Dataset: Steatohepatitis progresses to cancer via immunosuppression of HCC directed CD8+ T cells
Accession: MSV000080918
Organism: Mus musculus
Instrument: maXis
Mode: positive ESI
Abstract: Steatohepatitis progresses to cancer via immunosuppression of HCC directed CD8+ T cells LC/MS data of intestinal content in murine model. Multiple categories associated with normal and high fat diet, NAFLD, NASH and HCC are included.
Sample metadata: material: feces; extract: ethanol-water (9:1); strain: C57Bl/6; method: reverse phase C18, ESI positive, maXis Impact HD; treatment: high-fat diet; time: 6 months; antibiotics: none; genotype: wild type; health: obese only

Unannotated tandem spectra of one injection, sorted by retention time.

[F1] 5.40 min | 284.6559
strong (>30%): 121.1006 214.1107 223.1198 232.1172 241.1262 257.2439 262.1382
medium (5-30%): 133.1060 159.1257 171.1146 172.0942 180.0845 187.0290 214.1983 224.1255 244.0368 244.1259 254.1454 257.1983 273.1465 274.1526 275.1642

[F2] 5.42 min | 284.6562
strong (>30%): 142.0691 178.0977 189.0426 206.1114 214.1111 215.1156 223.1156 224.1260 232.1213 233.1329 241.1221 251.1479 253.1330 254.1421 257.2416 272.1514 275.2553
medium (5-30%): 137.0654 217.0733 250.1332 267.1929 275.1250

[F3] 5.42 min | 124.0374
strong (>30%): 124.0378
medium (5-30%): 80.0482
weak (<5%): 83.0613 99.9475 115.9307

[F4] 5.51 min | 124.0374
strong (>30%): 124.0385
medium (5-30%): 80.0472

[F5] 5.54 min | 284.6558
strong (>30%): 223.1135 232.1211 233.1196 241.1295 253.1310 257.2448 262.1377
medium (5-30%): 117.0720 117.1150 159.1101 205.0977 214.1137 219.2081 244.1378 250.1321 251.1331 252.1899 258.1271 259.1394 265.2053 271.1368 276.1338

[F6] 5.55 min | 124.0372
strong (>30%): 124.0376
weak (<5%): 89.0267

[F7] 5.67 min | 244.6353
strong (>30%): 224.1259 233.1285 242.1324
medium (5-30%): 145.1032 185.1316 200.0720 227.1566 232.1176 234.1251 241.1345
weak (<5%): 121.0984 131.0674 169.0718 179.1778 198.2224 200.1422 206.1100 215.1166 224.1835 225.1636 233.2389 235.1140

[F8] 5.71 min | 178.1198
strong (>30%): 178.1195
medium (5-30%): 91.0514 104.0491 117.9575 121.1008 136.0843 149.0103

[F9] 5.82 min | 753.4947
strong (>30%): 279.2289 357.2757
medium (5-30%): 137.1307 209.1515 280.2324 358.2787 375.2893
weak (<5%): 161.1294

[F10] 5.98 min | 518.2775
strong (>30%): 413.2324 431.2430 449.2570 467.2665 495.2600
medium (5-30%): 95.0845 121.0614 244.1748 357.2703 370.2091 395.2233 396.2289 414.2371 415.2527 450.2596 462.3264 465.2524 468.2679 496.2612 513.2712 515.3258 516.2708

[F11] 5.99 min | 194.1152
strong (>30%): 194.1131
medium (5-30%): 102.9879 107.0697 111.0629 112.9380 122.0930 130.0861 131.0010 147.0780 149.0120 170.9689 177.0461 178.9741 179.9922 182.1095 191.1073

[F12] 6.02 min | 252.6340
strong (>30%): 213.0956 217.0787 224.2324 236.2397 243.1757
medium (5-30%): 91.0513 99.0243 130.0849 161.1320 163.0753 167.0865 189.1498 193.1087 205.0531 207.0975 210.2167 223.1152 229.0514 234.0715 242.1352 243.0691 245.0730

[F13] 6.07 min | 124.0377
strong (>30%): 124.0373
medium (5-30%): 84.9589

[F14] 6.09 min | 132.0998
strong (>30%): 86.0957 132.0996
medium (5-30%): 119.5070

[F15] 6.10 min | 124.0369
strong (>30%): 124.0367
medium (5-30%): 80.0495 89.0082
weak (<5%): 78.0310

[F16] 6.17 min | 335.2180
strong (>30%): 335.2145
medium (5-30%): 83.0504 95.0871 116.0746 117.0699 126.0239 131.0811 149.0889 159.1197 163.1472 167.1419 173.1338 229.7527 233.2199 245.2152 273.1604 295.1146 298.7094 313.1821 317.2329 317.2651 333.2661

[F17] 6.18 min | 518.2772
strong (>30%): 413.2354 431.2462 449.2575 467.2645 495.2601
medium (5-30%): 119.0860 147.1132 373.2746 391.2742 395.2257 396.2294 414.2336 432.2488 449.1989 450.2586 468.2758 496.2097 496.2636 499.3105 513.2697 515.2969 515.3733

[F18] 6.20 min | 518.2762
strong (>30%): 413.2355 431.2449 449.2557 467.2703 495.2604
medium (5-30%): 393.2098 395.2199 396.2241 414.2426 432.2585 433.2636 449.2161 450.2551 468.2624 470.2803 496.2626 497.2688 499.2776 513.2681 515.3026 515.3545 516.2936

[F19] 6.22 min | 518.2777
strong (>30%): 413.2351 431.2460 449.2568 467.2676 495.2629
medium (5-30%): 123.1163 132.1049 141.0878 145.1025 263.2576 395.2277 414.2402 465.2474 468.2655 477.2542 496.2718 499.2945 500.2903 501.3266 502.3519 513.2718 515.2975

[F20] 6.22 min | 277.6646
strong (>30%): 215.1253 224.1242 225.1294 233.1327 237.1364 245.1405
medium (5-30%): 81.0687 95.0840 107.0834 135.1174 158.0785 159.1124 163.1118 189.0893 199.0983 206.9855 207.1242 216.1276 228.1411 254.1450 257.1367 266.1531

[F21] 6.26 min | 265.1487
strong (>30%): 113.9594 117.0622 119.0826 134.9740 161.1329 169.0987 177.0516 179.0104 184.0782 184.1442 205.0944 215.1133 216.1225 216.1806 223.1015 224.1254 232.0961 233.1246 235.1079 236.1248 245.1355 254.1448

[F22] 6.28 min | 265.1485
strong (>30%): 113.9619 116.9805 119.0830 149.1280 154.0548 158.0190 169.0649 171.0095 171.1130 202.1381 206.1069 211.0425 211.1277 213.0276 224.1189 242.1371 244.0533 244.1193 245.1418 248.1779 254.1326 259.0758

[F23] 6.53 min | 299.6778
strong (>30%): 247.1441 256.1475 268.1614
medium (5-30%): 81.0690 133.1080 144.9919 150.0595 188.0971 196.0936 199.1501 215.1163 238.1401 257.1540 259.1536 261.7587 265.1548 274.1612 277.1620 280.2275 284.0624 285.2679 286.1698

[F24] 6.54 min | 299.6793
strong (>30%): 238.1445 247.1439 256.1478 265.1551
medium (5-30%): 85.0649 109.0994 157.1006 161.1263 191.1071 206.1089 215.1176 220.1277 224.1235 229.1299 232.1420 241.1432 244.7285 254.1196 268.1614 277.1598 280.2589 284.2954

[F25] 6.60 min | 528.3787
strong (>30%): 142.0252
medium (5-30%): 109.1004 239.1606 526.3256 528.3713
weak (<5%): 135.0775 173.1357 247.1449 272.1767 279.1574 281.1786 298.1749 321.1458 361.1918 367.3264 395.2509 493.3319 501.7292 507.3225 509.1858 519.3016 520.3003

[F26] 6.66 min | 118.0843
strong (>30%): 118.0843
medium (5-30%): 95.5224 106.5234
weak (<5%): 95.5660

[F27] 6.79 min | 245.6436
strong (>30%): 225.1303 234.1340
medium (5-30%): 153.0847 158.0926 167.0793 169.1002 173.0824 179.0922 184.0950 187.1021 188.0781 205.0959 207.1188 216.1221 224.1180 228.1370 230.1330 233.1270 236.8392 237.0902 237.1396 242.1305

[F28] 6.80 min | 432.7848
strong (>30%): 357.2758 403.2676 412.2720 412.7762 413.2350 421.2774 431.2437
medium (5-30%): 107.0829 247.1665 358.2775 394.2598 394.7656 395.2229 403.7702 411.2587 411.7683 412.2281 413.7808 414.2341 421.7744 422.2792 430.2950

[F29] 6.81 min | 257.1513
strong (>30%): 225.1304 233.1276 234.1350 237.1380 246.1455
medium (5-30%): 79.0515 81.0674 98.8805 107.0827 159.8667 161.0740 169.0908 171.0842 216.0906 216.1251 228.1149 234.8771 238.0709 239.1390 239.1567 243.1389 245.1384

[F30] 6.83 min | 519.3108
strong (>30%): 264.2657 501.2995 517.3403
medium (5-30%): 184.0697 202.0127 252.2673 264.2262 265.2689 282.2798 382.2297 441.9986 449.2552 471.2844 477.2448 483.2916 495.2953 499.3592 502.3019 503.2948 504.3060 516.3032 517.2286

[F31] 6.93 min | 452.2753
strong (>30%): 311.2578 452.2804
medium (5-30%): 85.1029 91.0570 131.0838 165.0901 181.1222 184.0706 221.1533 240.0950 280.2552 312.2553 335.2198 357.2693 372.2808 401.3115 415.3080 419.2506 432.2356 434.2569 450.2866 450.3121

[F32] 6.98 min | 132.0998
strong (>30%): 86.0959 132.1007
medium (5-30%): 87.0985 88.0031 90.0521 93.0203 113.9619 121.0351 124.9413
weak (<5%): 121.9625

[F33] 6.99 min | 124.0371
strong (>30%): 124.0368
weak (<5%): 113.9649 115.9558 120.0006

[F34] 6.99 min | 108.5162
strong (>30%): 87.0037 98.0164
medium (5-30%): 77.9978 79.9389 82.9958 87.0569

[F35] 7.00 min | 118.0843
strong (>30%): 118.0848
medium (5-30%): 117.9556 117.9797

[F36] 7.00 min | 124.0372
strong (>30%): 124.0372
medium (5-30%): 90.0221 113.9467 115.9644

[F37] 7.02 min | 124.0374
strong (>30%): 124.0376
weak (<5%): 80.0488 113.9615 116.9736

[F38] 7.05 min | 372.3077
strong (>30%): 372.3116
medium (5-30%): 81.0718 85.0274 107.0855 247.1643 293.2161 354.1960 357.2769 370.2379 370.2826
weak (<5%): 91.0500 97.0638 148.1185 175.1494 177.8682 217.2011 277.2135 295.1160 313.2356 337.2812 339.2614 341.6856

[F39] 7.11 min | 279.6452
strong (>30%): 95.0883 112.9885 118.9201 136.9290 147.1150 153.0171 154.9410 171.0941 184.0696 190.9583 207.1422 210.0997 210.1171 228.9787 233.1514 240.0944 246.1471 246.9887 256.1504 260.1464 270.1489 272.2490

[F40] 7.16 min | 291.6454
strong (>30%): 118.9214 181.0258 184.0717 210.9678 216.9759 240.0971
medium (5-30%): 86.0949 95.0888 104.1076 124.9998 142.9979 143.0318 143.0770 166.0588 175.0041 180.9547 193.0545 198.9633 210.0532 269.1530 276.1397 283.0560

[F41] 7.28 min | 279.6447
strong (>30%): 104.1058 112.9943 118.9245 121.1009 123.0569 129.1039 162.9439 172.9492 177.9996 184.0676 217.0949 220.1294 222.0227 228.9690 230.9716 240.1183 246.9384 260.1262 265.8421 268.1489 269.1382 270.1840

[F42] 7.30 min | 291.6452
strong (>30%): 79.0530 86.0954 125.0004 133.0996 144.9115 154.9266 162.9434 180.9566 184.0680 198.9673 213.0582 236.1413 240.0981 246.9870 255.1268 274.1955 283.1404
medium (5-30%): 131.0805 145.0811 148.8558 165.0151 166.0582

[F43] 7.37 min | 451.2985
strong (>30%): 162.0183 179.0461
medium (5-30%): 76.0207 81.0688 93.0676 121.1004 123.1136 135.1120 137.1310 144.0089 149.1329 175.1480 180.0481 184.0726 313.2726 314.2738 451.2941
weak (<5%): 95.0829 109.1025 116.0156 205.1937 436.2839

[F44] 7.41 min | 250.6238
strong (>30%): 136.9290 154.9371 172.9491
medium (5-30%): 79.0524 95.0824 101.1010 117.0679 118.9193 119.0859 122.9081 133.0589 136.9005 140.9232 163.0836 164.9852 174.9514 190.9543 204.9740 224.1040 228.9329 239.1256 249.0025

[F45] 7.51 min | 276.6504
strong (>30%): 85.1052 86.0947 95.0832 118.9185 121.1012 125.1276 150.0385 159.1115 162.9893 165.0245 166.0643 177.9398 181.0231 181.0735 184.0694 188.9223 193.1617 210.9654 225.1187 265.1014 268.1430 274.0116

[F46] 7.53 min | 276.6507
strong (>30%): 81.0701 109.1039 123.1141 135.8676 136.9349 158.0390 168.0447 172.9059 172.9538 176.1506 179.0085 198.9679 203.9348 236.0641 237.0779 237.9912 238.1414 240.0273 250.2501 256.0008 259.0109 272.9939

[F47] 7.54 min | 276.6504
strong (>30%): 81.0695 95.0734 109.0421 109.0934 137.0955 151.0876 167.0394 174.1470 189.1225 189.1652 191.9640 196.9328 206.9422 209.1513 231.9640 237.9821 240.0301 249.9446 255.9962 257.2682 268.1459 270.8565

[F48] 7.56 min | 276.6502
strong (>30%): 81.0691 86.0972 95.0812 104.1067 109.0990 112.0166 112.9943 123.1140 151.1132 172.9486 184.0739 187.1400 195.1400 198.9724 204.0993 209.1464 224.0980 237.1448 237.1866 242.1219 247.1473 254.1442

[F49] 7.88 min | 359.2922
strong (>30%): 217.1411 359.2962
medium (5-30%): 93.0678 109.1020 121.0954 147.0784 159.1435 163.0685 163.1496 172.1371 185.1319 189.1644 195.1406 209.1490 277.2142 279.2230 319.2673 323.1924 323.2542 341.2814 357.2043 357.2711

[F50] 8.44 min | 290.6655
strong (>30%): 81.0683 104.1052 124.9961 125.0857 167.0490 170.9068 196.9225 199.9458 201.9311 202.1248 226.0158 231.9740 233.1532 240.0959 255.0070 255.9982 256.0247 266.1732 274.0083 280.0804 284.0173 289.1405

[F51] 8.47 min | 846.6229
strong (>30%): 546.3538
medium (5-30%): 104.1061 487.2786 488.2809 547.3569
weak (<5%): 146.9792 341.3036 548.3616

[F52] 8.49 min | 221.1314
strong (>30%): 164.9822 187.9989 189.9959 208.0102
medium (5-30%): 85.1030 109.1002 110.1031 115.9623 118.0432 118.9574 124.0279 134.9590 148.9744 151.9412 157.9891 158.9852 165.9858 173.9784 175.9790 184.0911 191.0018 207.9852

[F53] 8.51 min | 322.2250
strong (>30%): 106.0637 288.1949 322.2277
medium (5-30%): 107.0674 112.1262 149.0074 153.8599 211.2034 212.2018 217.1245 261.1279 263.2212 265.0641 266.2621 267.1647 283.2670 285.1666 285.2471 293.0806 303.1865 304.2544 320.2205

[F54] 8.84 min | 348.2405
strong (>30%): 348.2421
medium (5-30%): 131.0010 135.1157 223.0443 230.1366 237.2178 293.1766 311.1860 311.2513 329.1970 329.2638 330.2776
weak (<5%): 94.0758 112.0307 121.1025 163.1444 238.2249 281.0873 302.9751 312.1911 329.2995 330.2018

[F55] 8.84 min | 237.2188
strong (>30%): 237.2159
medium (5-30%): 79.0533 81.0712 93.0683 110.1019 119.0598 121.1079 130.9975 133.0338 133.0846 155.1431 159.0970 165.0342 165.0854 171.1084 172.9762 174.8982 177.0474 201.0044 212.0105 218.1954 219.2098

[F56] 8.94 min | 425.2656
strong (>30%): 425.2672
medium (5-30%): 85.0290 155.0116
weak (<5%): 109.0995 152.1477 183.0892 190.9975 211.0624 215.1378 221.1134 241.1219 256.0439 307.1782 326.2688 353.1631 369.2867 370.3115 405.3311 422.2914 422.7186 423.2437 423.2998

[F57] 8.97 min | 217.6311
strong (>30%): 130.9985 149.0100 197.1173 206.1227
medium (5-30%): 95.0829 109.0981 112.9901 118.9979 123.1146 133.0967 167.0189 203.1818 207.1331 215.1288
weak (<5%): 81.0698 93.0677 105.0667 135.1168 161.1412 177.1241 206.2150 208.1200

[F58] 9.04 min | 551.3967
strong (>30%): 374.2563 374.7579
medium (5-30%): 206.1217 243.1418 319.1923 337.2036 375.2613 551.3932
weak (<5%): 131.0002 197.1186

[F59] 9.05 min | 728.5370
strong (>30%): 374.2560 377.2644
medium (5-30%): 243.1418 337.2031 374.7587 375.2601 378.2680 551.3968 551.8983 552.4001
weak (<5%): 131.0002 319.1930

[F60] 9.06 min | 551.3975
strong (>30%): 374.2556 374.7582
medium (5-30%): 197.1157 206.1229 243.1401 319.1936 337.2021 375.2580 551.3900
weak (<5%): 112.0264 131.0007 149.0091 263.2321 393.2300

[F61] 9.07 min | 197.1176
strong (>30%): 130.9997 149.0110 167.0203
medium (5-30%): 79.0580 93.0705 95.0842 98.9746 109.1034 110.9742 123.1124 124.1222 133.1021 134.0566 150.0133 162.0639 163.0588 172.9738 174.1028 174.9461 175.9859 192.1203 197.1158

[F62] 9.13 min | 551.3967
strong (>30%): 374.2562 374.7576
medium (5-30%): 131.0006 197.1176 206.1222 319.1938 337.2029 338.2061 375.2589 551.3983
weak (<5%): 149.0107 243.1396 263.2368 320.1957 355.2122

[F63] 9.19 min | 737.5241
strong (>30%): 263.2342 335.1669 377.2631 378.2686 379.2733 382.2423 383.2433 383.7433 384.2440 411.2030 560.3831 560.8848 561.3800
medium (5-30%): 245.2227 337.2708 384.7422 385.2380 409.1955 413.1984 559.3832 559.8814 561.8871
